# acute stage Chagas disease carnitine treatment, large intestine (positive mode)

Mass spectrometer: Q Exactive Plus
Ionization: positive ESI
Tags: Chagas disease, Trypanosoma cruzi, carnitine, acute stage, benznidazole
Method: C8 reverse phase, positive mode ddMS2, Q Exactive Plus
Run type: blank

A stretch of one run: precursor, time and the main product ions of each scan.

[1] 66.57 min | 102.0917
(56.9654 100),
(61.0079 11),
(70.0131 42),
(79.0183 41),
(88.0235 7),
(102.0915 6)

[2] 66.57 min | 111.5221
(56.9654 13),
(60.0451 7),
(69.0454 7),
(70.0655 5),
(78.9993 15),
(79.0184 5),
(79.9971 8),
(88.0046 100),
(89.0022 51),
(95.0242 12),
(97.0098 22),
(98.0076 11)

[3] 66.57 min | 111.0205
(56.9654 10),
(60.0449 5),
(78.9994 17),
(79.0182 4),
(88.0046 100),
(97.0098 21),
(111.0203 5)

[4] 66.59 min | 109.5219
(69.0453 13),
(72.9375 4),
(77.9992 50),
(82.0656 3),
(87.0044 100),
(96.0095 5)

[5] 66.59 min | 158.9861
(56.9654 14),
(58.9611 50),
(72.0812 5),
(76.9283 12),
(76.9333 57),
(90.9769 47),
(94.9437 12),
(97.9915 62),
(100.0756 4),
(106.0414 7),
(115.0469 14),
(116.0020 50),
(117.9595 100),
(117.9975 14),
(134.0124 17),
(135.9698 11),
(136.0081 19),
(139.0176 12),
(157.0282 5),
(158.9863 10)

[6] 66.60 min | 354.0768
(62.9823 15),
(64.9779 6),
(104.0083 8),
(104.9925 22),
(132.9871 87),
(146.0189 13),
(172.0343 7),
(216.0238 13),
(226.0679 10),
(244.0786 34),
(336.0661 22),
(354.0757 100)

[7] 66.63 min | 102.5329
(56.9654 100),
(59.0609 7),
(61.0077 9),
(69.8825 10),
(70.0131 29),
(79.0183 36),
(88.0234 3)

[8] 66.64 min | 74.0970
(56.0501 41),
(57.0341 17),
(57.0454 4),
(74.0969 100)

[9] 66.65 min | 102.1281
(56.9654 100),
(61.0080 7),
(70.0131 38),
(79.0183 45),
(88.0235 6),
(102.1280 12)

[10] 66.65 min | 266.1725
(56.9654 17),
(64.9781 6),
(73.0377 3),
(86.0919 3),
(93.0637 3),
(134.0317 4),
(138.0560 4),
(164.9631 3),
(179.1074 3),
(227.1226 4),
(243.0532 7),
(243.0904 8),
(266.1726 100)

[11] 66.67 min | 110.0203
(69.0453 8),
(72.9376 4),
(77.9992 55),
(87.0044 100),
(90.9481 3),
(96.0096 4),
(110.0202 6)

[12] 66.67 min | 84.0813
(55.0549 2),
(56.0501 23),
(57.0535 1),
(67.0548 2),
(82.0655 1),
(84.0811 100)

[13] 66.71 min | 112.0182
(56.9654 4),
(69.0453 9),
(70.0657 5),
(79.9970 13),
(88.0045 4),
(89.0022 100),
(94.0402 4),
(95.0242 26),
(98.0075 22),
(101.0120 3),
(112.0182 7)

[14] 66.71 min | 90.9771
(56.9654 13),
(65.0389 16),
(69.9213 13),
(73.0845 100)

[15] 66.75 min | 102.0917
(56.9654 100),
(61.0078 7),
(70.0131 39),
(79.0182 46),
(88.0235 10),
(102.0916 6)

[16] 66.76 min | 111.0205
(56.9654 11),
(60.0449 4),
(78.9993 21),
(79.0184 8),
(88.0045 100),
(97.0097 20),
(111.0201 4)

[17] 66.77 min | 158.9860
(56.9654 16),
(58.9611 51),
(64.9779 6),
(72.0812 5),
(76.9284 9),
(76.9334 57),
(90.9769 44),
(94.9438 16),
(97.9915 67),
(106.0412 7),
(115.0467 17),
(116.0019 53),
(117.9595 100),
(117.9974 14),
(134.0122 16),
(135.9704 12),
(136.0080 20),
(139.0178 10),
(157.0277 4),
(158.9863 14)

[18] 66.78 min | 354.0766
(62.9824 13),
(64.9780 3),
(104.0085 9),
(104.9923 23),
(132.9871 84),
(146.0190 8),
(216.0232 14),
(226.0684 12),
(244.0787 36),
(336.0655 21),
(354.0764 100)

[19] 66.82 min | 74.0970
(56.0501 39),
(57.0342 16),
(57.0454 4),
(74.0969 100)

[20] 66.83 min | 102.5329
(56.9655 100),
(59.0610 9),
(61.0080 15),
(70.0131 36),
(79.0183 43),
(88.0234 3)

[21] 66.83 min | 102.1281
(56.9655 100),
(61.0078 6),
(70.0131 39),
(79.0183 50),
(88.0236 12),
(102.1280 12)

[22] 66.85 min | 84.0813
(55.0549 2),
(56.0502 23),
(57.0535 2),
(67.0548 2),
(84.0812 100)

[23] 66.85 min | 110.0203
(69.0452 10),
(72.9374 4),
(77.9992 57),
(87.0044 100),
(90.9478 3),
(96.0096 5),
(110.0201 5)

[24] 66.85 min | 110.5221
(56.9654 9),
(60.0450 5),
(69.0452 6),
(77.9992 21),
(78.9993 14),
(79.0183 7),
(83.0607 3),
(87.0044 43),
(88.0046 100),
(97.0098 21)

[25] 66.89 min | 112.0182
(56.9655 3),
(69.0452 8),
(70.0655 3),
(79.9970 12),
(84.0812 3),
(88.0045 5),
(89.0023 100),
(95.0243 22),
(95.0606 3),
(98.0075 23),
(112.0180 7)

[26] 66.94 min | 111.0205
(56.9654 9),
(60.0449 5),
(78.9994 13),
(79.0185 6),
(88.0046 100),
(97.0098 21),
(111.0203 4)

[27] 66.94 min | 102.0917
(56.9655 100),
(61.0079 7),
(70.0131 46),
(79.0184 49),
(88.0235 7),
(102.0915 5)

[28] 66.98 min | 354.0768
(62.9824 16),
(64.9781 3),
(72.0813 3),
(104.0084 10),
(104.9923 16),
(132.9872 82),
(146.0188 11),
(172.0340 6),
(206.0400 3),
(216.0244 12),
(226.0681 8),
(244.0787 36),
(336.0660 26),
(354.0765 100)

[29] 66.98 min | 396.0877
(62.9823 18),
(104.0084 15),
(104.9926 44),
(132.9871 9),
(144.0394 9),
(154.9686 3),
(172.0343 9),
(216.0239 40),
(268.0788 3),
(286.0889 3),
(336.0655 100),
(396.0869 47)

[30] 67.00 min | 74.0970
(56.0502 42),
(57.0342 15),
(57.0454 4),
(74.0969 100)

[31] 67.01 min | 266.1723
(56.9653 15),
(64.9779 6),
(84.9599 3),
(85.0271 3),
(134.0323 4),
(199.0634 4),
(243.0528 6),
(243.0886 6),
(266.1715 100)

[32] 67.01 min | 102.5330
(56.9654 100),
(59.0610 5),
(61.0078 11),
(69.9717 14),
(70.0131 33),
(79.0183 46),
(88.0235 10)

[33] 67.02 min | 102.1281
(56.9654 100),
(61.0080 9),
(70.0131 47),
(79.0183 52),
(88.0236 9),
(102.1281 14)

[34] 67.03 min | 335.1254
(52.0662 4),
(56.9655 6),
(63.9474 4),
(64.9779 15),
(68.9227 4),
(90.0476 4),
(216.9233 5),
(266.8988 16),
(271.1219 4),
(335.1235 100)

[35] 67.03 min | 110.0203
(69.0453 9),
(72.9375 4),
(77.9992 46),
(87.0044 100),
(90.9478 3),
(96.0097 5),
(110.0201 4)

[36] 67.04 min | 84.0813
(55.0549 2),
(56.0501 23),
(57.0534 2),
(67.0548 2),
(82.0655 1),
(84.0811 100)

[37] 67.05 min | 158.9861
(56.9655 10),
(58.9611 46),
(64.9779 4),
(72.0812 4),
(76.9285 10),
(76.9333 55),
(90.9769 38),
(94.9438 11),
(97.9916 57),
(106.0414 5),
(115.0468 18),
(116.0019 46),
(117.9595 100),
(117.9977 10),
(134.0122 14),
(135.9702 15),
(136.0080 15),
(139.0177 12),
(158.9859 11)

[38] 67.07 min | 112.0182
(69.0453 8),
(70.0655 4),
(77.0134 4),
(79.9970 12),
(84.0812 4),
(88.0046 6),
(89.0023 100),
(94.0404 4),
(95.0242 25),
(98.0075 21),
(112.0180 7)

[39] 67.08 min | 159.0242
(56.9654 13),
(58.9611 51),
(72.0812 5),
(76.9285 11),
(76.9334 59),
(90.9769 42),
(94.9438 13),
(97.9916 66),
(106.0416 5),
(115.0471 11),
(116.0019 48),
(117.9596 100),
(117.9975 12),
(134.0123 16),
(135.9702 13),
(136.0082 17),
(139.0178 12),
(159.0248 5)

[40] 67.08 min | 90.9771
(56.9653 13),
(65.0391 19),
(73.0846 100)
